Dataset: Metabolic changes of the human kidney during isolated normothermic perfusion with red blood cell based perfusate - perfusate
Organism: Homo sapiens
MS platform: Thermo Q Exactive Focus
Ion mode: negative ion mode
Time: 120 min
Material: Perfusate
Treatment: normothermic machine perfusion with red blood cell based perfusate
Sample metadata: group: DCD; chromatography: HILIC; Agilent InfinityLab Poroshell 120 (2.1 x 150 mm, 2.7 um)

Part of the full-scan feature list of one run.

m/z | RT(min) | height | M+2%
74.024 | 7.90 | 1.1e5 | -
149.045 | 7.90 | 1.1e5 | -
184.073 | 7.91 | 1.3e5 | -
162.049 | 7.91 | 6.7e4 | -
276.131 | 7.91 | 3.0e4 | -
117.049 | 7.92 | 3.1e4 | -
85.029 | 7.93 | 6.1e4 | -
125.024 | 7.93 | 4.3e4 | -
183.069 | 7.93 | 4.6e4 | -
158.910 | 7.94 | 3.2e4 | -
71.014 | 7.96 | 1.6e5 | -
159.939 | 7.96 | 1.1e5 | -
156.912 | 7.97 | 5.7e4 | -
119.070 | 7.97 | 3.4e4 | -
269.088 | 7.97 | 2.7e5 | -
374.145 | 7.97 | 1.5e5 | -
125.900 | 7.97 | 4.4e4 | -
187.080 | 7.98 | 4.3e4 | -
72.993 | 7.98 | 3.0e4 | -
187.042 | 7.99 | 2.1e5 | -
376.164 | 7.99 | 1.4e5 | -
176.056 | 7.99 | 4.1e4 | -
123.048 | 8.00 | 1.9e5 | -
370.124 | 8.00 | 1.8e5 | -
182.066 | 8.00 | 1.5e5 | -
124.066 | 8.01 | 6.4e4 | -
125.900 | 8.01 | 4.3e4 | -
287.082 | 8.02 | 4.7e4 | -
350.154 | 8.02 | 4.2e4 | -
114.028 | 8.02 | 3.5e4 | -
71.014 | 8.03 | 1.6e5 | -
376.145 | 8.03 | 4.4e4 | -
165.005 | 8.03 | 2.2e5 | -
229.144 | 8.03 | 3.0e4 | -
168.018 | 8.05 | 7.8e4 | -
251.998 | 8.05 | 5.1e4 | -
71.014 | 8.06 | 1.6e5 | -
361.135 | 8.07 | 1.3e5 | -
272.107 | 8.07 | 5.0e4 | -
266.946 | 8.08 | 6.8e4 | -
147.946 | 8.08 | 4.6e4 | -
247.124 | 8.08 | 4.0e4 | -
182.032 | 8.09 | 2.5e5 | -
230.017 | 8.09 | 1.6e5 | -
166.013 | 8.09 | 9.7e4 | -
347.083 | 8.09 | 3.6e4 | -
367.155 | 8.09 | 7.8e4 | -
249.024 | 8.09 | 4.2e4 | -
267.091 | 8.09 | 3.7e4 | -
281.099 | 8.09 | 3.6e4 | -
335.049 | 8.10 | 2.5e5 | -
147.066 | 8.10 | 1.9e5 | -
299.007 | 8.10 | 1.0e5 | -
274.113 | 8.10 | 4.9e4 | -
189.003 | 8.11 | 3.1e4 | -
349.099 | 8.12 | 1.9e5 | -
218.103 | 8.12 | 1.5e5 | -
120.035 | 8.12 | 1.1e5 | -
123.027 | 8.12 | 4.0e4 | -
149.097 | 8.12 | 3.0e4 | -
123.902 | 8.12 | 1.7e5 | -
344.135 | 8.12 | 7.8e4 | -
127.897 | 8.12 | 3.5e4 | -
119.069 | 8.13 | 3.9e4 | -
257.088 | 8.13 | 3.7e4 | -
184.079 | 8.13 | 3.1e4 | -
375.167 | 8.15 | 3.4e4 | -
75.009 | 8.15 | 1.6e5 | -
125.900 | 8.15 | 6.1e4 | -
71.014 | 8.17 | 1.3e5 | -
125.900 | 8.17 | 5.5e4 | -
152.996 | 8.19 | 1.1e5 | -
171.041 | 8.19 | 6.6e4 | -
286.047 | 8.19 | 3.5e4 | -
323.096 | 8.20 | 1.1e5 | -
335.074 | 8.20 | 3.6e4 | -
345.077 | 8.20 | 3.1e4 | -
160.061 | 8.21 | 8.0e4 | -
239.030 | 8.21 | 4.9e4 | -
181.138 | 8.21 | 7.1e4 | -
207.068 | 8.22 | 1.2e5 | -
375.059 | 8.22 | 5.5e4 | -
203.053 | 8.22 | 2.0e5 | -
561.201 | 8.22 | 3.4e4 | -
263.075 | 8.23 | 1.8e5 | -
363.150 | 8.24 | 2.1e5 | -
206.072 | 8.24 | 3.5e4 | -
71.014 | 8.24 | 1.2e5 | -
326.109 | 8.24 | 3.9e4 | -
266.049 | 8.24 | 3.5e4 | -
116.035 | 8.25 | 6.5e4 | -
119.069 | 8.25 | 3.8e4 | -
468.158 | 8.25 | 6.8e4 | -
243.097 | 8.25 | 6.3e4 | -
399.127 | 8.25 | 4.8e4 | -
292.115 | 8.25 | 4.4e4 | -
278.093 | 8.26 | 7.6e4 | -
328.124 | 8.26 | 2.6e5 | -
229.119 | 8.26 | 1.8e5 | -
280.092 | 8.26 | 4.0e4 | -
450.147 | 8.26 | 3.3e4 | -
281.997 | 8.27 | 4.0e4 | -
415.121 | 8.27 | 3.9e4 | -
71.014 | 8.28 | 1.0e5 | -
181.008 | 8.28 | 8.2e4 | -
287.078 | 8.28 | 3.1e4 | -
129.039 | 8.29 | 1.5e5 | -
308.098 | 8.29 | 1.3e5 | -
147.049 | 8.29 | 6.4e4 | -
329.128 | 8.29 | 3.4e4 | -
209.064 | 8.29 | 3.3e4 | -
306.993 | 8.30 | 8.8e4 | -
181.005 | 8.30 | 7.4e4 | -
227.960 | 8.30 | 7.3e4 | -
348.104 | 8.30 | 3.7e4 | -
314.118 | 8.31 | 7.6e4 | -
316.171 | 8.31 | 3.3e4 | -
210.038 | 8.31 | 5.4e4 | -
125.900 | 8.31 | 4.3e4 | -
432.136 | 8.33 | 5.0e4 | -
373.141 | 8.35 | 1.7e5 | -
346.150 | 8.36 | 1.7e5 | -
286.047 | 8.36 | 3.3e4 | -
71.014 | 8.37 | 1.0e5 | -
181.007 | 8.37 | 7.5e4 | -
353.145 | 8.37 | 4.2e4 | -
127.076 | 8.39 | 1.1e5 | -
172.070 | 8.39 | 7.3e4 | -
147.045 | 8.39 | 6.5e4 | -
215.129 | 8.39 | 6.3e4 | -
119.000 | 8.39 | 3.7e4 | -
508.167 | 8.39 | 3.6e4 | -
312.166 | 8.41 | 1.3e5 | -
181.138 | 8.41 | 6.2e4 | -
119.070 | 8.41 | 3.8e4 | -
141.067 | 8.41 | 1.1e5 | -
284.049 | 8.42 | 1.4e5 | -
125.900 | 8.42 | 4.8e4 | -
267.060 | 8.42 | 3.4e4 | -
365.120 | 8.43 | 6.0e4 | -
181.008 | 8.43 | 4.8e4 | -
71.014 | 8.44 | 6.5e4 | -
286.048 | 8.47 | 3.0e4 | -
125.900 | 8.48 | 3.9e4 | -
119.000 | 8.49 | 3.7e4 | -
287.078 | 8.51 | 4.9e4 | -
144.066 | 8.51 | 3.5e4 | -
181.136 | 8.51 | 4.2e4 | -
125.900 | 8.54 | 4.1e4 | -
348.041 | 8.54 | 4.7e4 | -
348.104 | 8.54 | 3.7e4 | -
287.078 | 8.57 | 4.1e4 | -
173.045 | 8.59 | 4.9e4 | -
138.860 | 8.61 | 4.7e4 | -
212.090 | 8.61 | 1.0e5 | -
417.173 | 8.62 | 4.8e4 | -
125.900 | 8.62 | 4.3e4 | -
226.075 | 8.63 | 7.2e4 | -
180.957 | 8.63 | 3.9e4 | -
131.084 | 8.64 | 3.7e4 | -
389.083 | 8.66 | 3.5e4 | -
187.072 | 8.67 | 2.1e5 | -
305.100 | 8.67 | 3.7e4 | -
140.986 | 8.68 | 8.6e4 | -
171.077 | 8.68 | 5.4e4 | -
270.034 | 8.68 | 3.8e4 | -
250.068 | 8.68 | 3.7e4 | -
284.982 | 8.69 | 5.3e4 | -
119.069 | 8.69 | 3.6e4 | -
278.093 | 8.71 | 1.1e5 | -
222.947 | 8.71 | 3.2e4 | -
125.900 | 8.71 | 4.2e4 | -
140.986 | 8.75 | 8.8e4 | -
125.900 | 8.76 | 3.4e4 | -
186.017 | 8.78 | 3.2e4 | -
529.192 | 8.79 | 3.0e4 | -
201.113 | 8.82 | 5.3e4 | -
264.092 | 8.83 | 6.3e4 | -
125.900 | 8.85 | 3.8e4 | -
490.168 | 8.86 | 4.4e4 | -
299.070 | 8.87 | 4.4e4 | -
225.064 | 8.89 | 3.1e4 | -
125.900 | 8.90 | 3.4e4 | -
158.061 | 8.91 | 5.4e4 | -
285.085 | 8.91 | 4.5e4 | -
149.046 | 8.94 | 4.9e4 | -
144.045 | 8.95 | 4.3e4 | -
254.981 | 8.96 | 4.3e4 | -
178.072 | 8.96 | 3.2e4 | -
310.114 | 8.97 | 5.7e4 | -
98.967 | 8.99 | 6.7e4 | -
140.986 | 9.00 | 8.6e4 | -
129.039 | 9.01 | 4.1e4 | -
173.057 | 9.03 | 9.9e4 | -
140.986 | 9.04 | 8.6e4 | -
330.122 | 9.04 | 6.8e4 | -
125.900 | 9.06 | 3.5e4 | -
119.001 | 9.06 | 3.3e4 | -
244.032 | 9.08 | 3.5e4 | -
328.106 | 9.08 | 3.1e4 | -
339.093 | 9.08 | 1.1e5 | -
243.135 | 9.08 | 7.0e4 | -
214.022 | 9.08 | 5.1e4 | -
96.986 | 9.09 | 5.6e4 | -
431.140 | 9.09 | 4.3e4 | -
154.965 | 9.10 | 1.9e5 | -
140.986 | 9.12 | 8.5e4 | -
213.004 | 9.12 | 3.5e4 | -
434.115 | 9.13 | 4.4e4 | -
306.130 | 9.15 | 4.7e4 | -
140.986 | 9.15 | 8.8e4 | -
149.047 | 9.15 | 5.8e4 | -
214.047 | 9.15 | 5.1e4 | -
230.047 | 9.15 | 4.3e4 | -
157.976 | 9.22 | 4.3e4 | -
140.986 | 9.24 | 9.1e4 | -
292.115 | 9.25 | 1.0e5 | -
326.088 | 9.25 | 7.9e4 | -
375.069 | 9.25 | 4.6e4 | -
209.041 | 9.25 | 4.1e4 | -
399.114 | 9.27 | 6.1e4 | -
402.089 | 9.28 | 1.4e5 | -
96.986 | 9.28 | 6.2e4 | -
141.067 | 9.29 | 3.3e4 | -
119.070 | 9.30 | 4.0e4 | -
140.986 | 9.34 | 9.5e4 | -
270.034 | 9.35 | 3.9e4 | -
328.124 | 9.37 | 3.1e4 | -
218.103 | 9.43 | 3.9e4 | -
119.000 | 9.45 | 4.1e4 | -
276.054 | 9.46 | 6.3e4 | -
489.134 | 9.46 | 3.4e4 | -
262.069 | 9.47 | 1.6e5 | -
467.153 | 9.47 | 1.3e5 | -
383.122 | 9.47 | 5.8e4 | -
198.074 | 9.48 | 1.0e5 | -
202.048 | 9.48 | 7.6e4 | -
163.040 | 9.48 | 3.5e4 | -
131.037 | 9.49 | 7.2e4 | -
238.025 | 9.49 | 3.6e4 | -
212.060 | 9.50 | 3.9e4 | -
126.003 | 9.50 | 3.7e4 | -
119.070 | 9.50 | 3.5e4 | -
265.044 | 9.51 | 1.5e5 | -
119.000 | 9.51 | 4.4e4 | -
229.119 | 9.53 | 2.8e5 | -
208.985 | 9.53 | 2.0e5 | -
140.986 | 9.53 | 9.5e4 | -
403.157 | 9.53 | 3.4e4 | -
411.093 | 9.55 | 3.3e4 | -
119.070 | 9.58 | 3.8e4 | -
187.097 | 9.61 | 2.8e5 | -
188.101 | 9.63 | 3.0e4 | -
91.004 | 9.64 | 5.4e4 | -
283.078 | 9.64 | 3.4e4 | -
225.015 | 9.66 | 3.1e4 | -
210.044 | 9.67 | 3.4e4 | -
332.084 | 9.68 | 2.1e5 | -
401.142 | 9.68 | 3.4e4 | -
96.986 | 9.70 | 4.9e4 | -
222.968 | 9.70 | 3.0e4 | -
135.030 | 9.70 | 1.4e5 | -
196.059 | 9.70 | 9.6e4 | -
135.030 | 9.73 | 1.4e5 | -
171.077 | 9.74 | 3.3e4 | -
173.057 | 9.75 | 4.3e4 | -
119.947 | 9.75 | 3.5e4 | -
346.993 | 9.80 | 2.3e5 | -
141.062 | 9.80 | 3.3e4 | -
135.030 | 9.81 | 2.4e5 | -
105.019 | 9.82 | 2.5e5 | -
224.096 | 9.82 | 6.3e4 | -
154.947 | 9.82 | 5.1e4 | -
140.973 | 9.82 | 3.1e4 | -
220.971 | 9.83 | 7.0e4 | -
173.957 | 9.84 | 4.2e4 | -
368.081 | 9.85 | 1.7e5 | -
428.103 | 9.86 | 1.5e5 | -
332.047 | 9.86 | 3.5e4 | -
101.981 | 9.86 | 4.6e4 | -
140.972 | 9.87 | 3.4e4 | -
213.013 | 9.88 | 4.8e4 | -
158.989 | 9.88 | 3.5e4 | -
232.979 | 9.88 | 7.6e4 | -
176.983 | 9.90 | 7.2e4 | -
223.020 | 9.93 | 1.6e5 | -
116.035 | 9.93 | 6.9e4 | -
217.003 | 9.93 | 1.3e5 | -
220.007 | 9.93 | 3.4e4 | -
119.069 | 9.95 | 4.8e4 | -
141.061 | 9.95 | 3.5e4 | -
450.085 | 9.96 | 5.7e4 | -
144.975 | 9.96 | 3.8e4 | -
181.009 | 9.97 | 9.1e4 | -
120.012 | 9.97 | 5.1e4 | -
189.997 | 9.97 | 3.1e4 | -
96.986 | 9.98 | 5.1e4 | -
149.045 | 9.98 | 1.3e5 | -
143.991 | 10.00 | 4.2e4 | -
102.056 | 10.00 | 3.6e4 | -
187.072 | 10.02 | 1.5e5 | -
105.019 | 10.02 | 2.7e5 | -
140.972 | 10.02 | 3.1e4 | -
145.098 | 10.03 | 1.3e5 | -
119.000 | 10.03 | 4.7e4 | -
96.986 | 10.04 | 4.8e4 | -
122.033 | 10.05 | 3.2e4 | -
105.019 | 10.06 | 2.6e5 | -
235.973 | 10.07 | 2.4e5 | -
392.042 | 10.07 | 4.0e4 | -
245.043 | 10.08 | 3.3e4 | -
201.025 | 10.09 | 7.7e4 | -
140.986 | 10.10 | 5.4e4 | -
217.030 | 10.15 | 4.5e4 | -
236.971 | 10.15 | 1.4e5 | -
105.019 | 10.17 | 2.3e5 | -
122.033 | 10.17 | 3.2e4 | -
180.059 | 10.18 | 3.4e4 | -
240.080 | 10.18 | 3.8e4 | -
171.066 | 10.19 | 1.7e5 | -
124.025 | 10.20 | 3.3e4 | -
123.989 | 10.22 | 7.3e4 | -
119.000 | 10.22 | 4.8e4 | -
187.097 | 10.24 | 1.1e5 | -
96.986 | 10.28 | 4.7e4 | -
122.033 | 10.28 | 3.8e4 | -
119.000 | 10.29 | 4.6e4 | -
154.965 | 10.29 | 2.3e5 | -
248.989 | 10.29 | 3.2e4 | -
122.033 | 10.30 | 4.3e4 | -
308.060 | 10.31 | 5.0e4 | -
127.076 | 10.31 | 3.4e4 | -
158.046 | 10.33 | 1.5e5 | -
264.088 | 10.33 | 5.2e4 | -
105.019 | 10.34 | 2.4e5 | -
370.060 | 10.35 | 8.6e4 | -
160.061 | 10.36 | 8.5e4 | -
244.055 | 10.36 | 3.8e4 | -
119.069 | 10.36 | 4.7e4 | -
201.113 | 10.36 | 4.3e4 | -
186.077 | 10.37 | 1.1e5 | -
122.033 | 10.38 | 5.2e4 | -
137.035 | 10.39 | 8.4e4 | -
130.051 | 10.39 | 7.9e4 | -
96.986 | 10.39 | 4.4e4 | -
172.061 | 10.39 | 3.4e4 | -
157.050 | 10.40 | 1.7e5 | -
158.046 | 10.40 | 1.6e5 | -
364.019 | 10.40 | 4.8e4 | -
375.126 | 10.41 | 1.4e5 | -
132.923 | 10.41 | 7.7e4 | -
144.030 | 10.41 | 6.2e4 | -
173.072 | 10.41 | 5.0e4 | -
157.970 | 10.41 | 3.4e4 | -
181.014 | 10.41 | 3.3e4 | -
116.921 | 10.43 | 4.6e4 | -
184.028 | 10.44 | 1.1e5 | -
187.965 | 10.44 | 1.1e5 | -
200.054 | 10.44 | 1.0e5 | -
298.114 | 10.44 | 5.6e4 | -
90.047 | 10.45 | 5.3e4 | -
130.022 | 10.45 | 4.8e4 | -
264.002 | 10.45 | 3.7e4 | -
177.077 | 10.45 | 3.3e4 | -
304.052 | 10.46 | 1.4e5 | -
308.098 | 10.46 | 5.8e4 | -
217.976 | 10.46 | 4.2e4 | -
259.091 | 10.47 | 1.3e5 | -
405.136 | 10.47 | 6.1e4 | -
300.130 | 10.47 | 3.8e4 | -
100.933 | 10.47 | 3.0e4 | -
174.012 | 10.47 | 1.8e5 | -
151.026 | 10.48 | 2.3e5 | -
96.986 | 10.48 | 4.8e4 | -
292.016 | 10.48 | 9.1e4 | -
304.078 | 10.48 | 7.6e4 | -
214.039 | 10.48 | 6.7e4 | -
119.069 | 10.48 | 4.7e4 | -
143.915 | 10.49 | 4.6e4 | -
286.042 | 10.50 | 4.1e4 | -
202.033 | 10.50 | 3.7e4 | -
215.092 | 10.51 | 3.3e4 | -
160.081 | 10.51 | 4.5e4 | -
173.093 | 10.53 | 4.1e4 | -
201.040 | 10.55 | 3.0e4 | -
271.102 | 10.55 | 5.5e4 | -
122.033 | 10.55 | 4.6e4 | -
125.900 | 10.55 | 3.2e4 | -
215.040 | 10.56 | 7.2e4 | -
217.108 | 10.57 | 1.8e5 | -
182.068 | 10.58 | 3.4e4 | -
417.148 | 10.60 | 9.1e4 | -
96.986 | 10.60 | 4.0e4 | -
436.059 | 10.60 | 3.1e4 | -
152.044 | 10.62 | 6.5e4 | -
615.174 | 10.62 | 3.7e4 | -
122.033 | 10.62 | 4.3e4 | -
212.066 | 10.63 | 5.7e4 | -
143.035 | 10.63 | 8.2e4 | -
119.070 | 10.63 | 4.3e4 | -
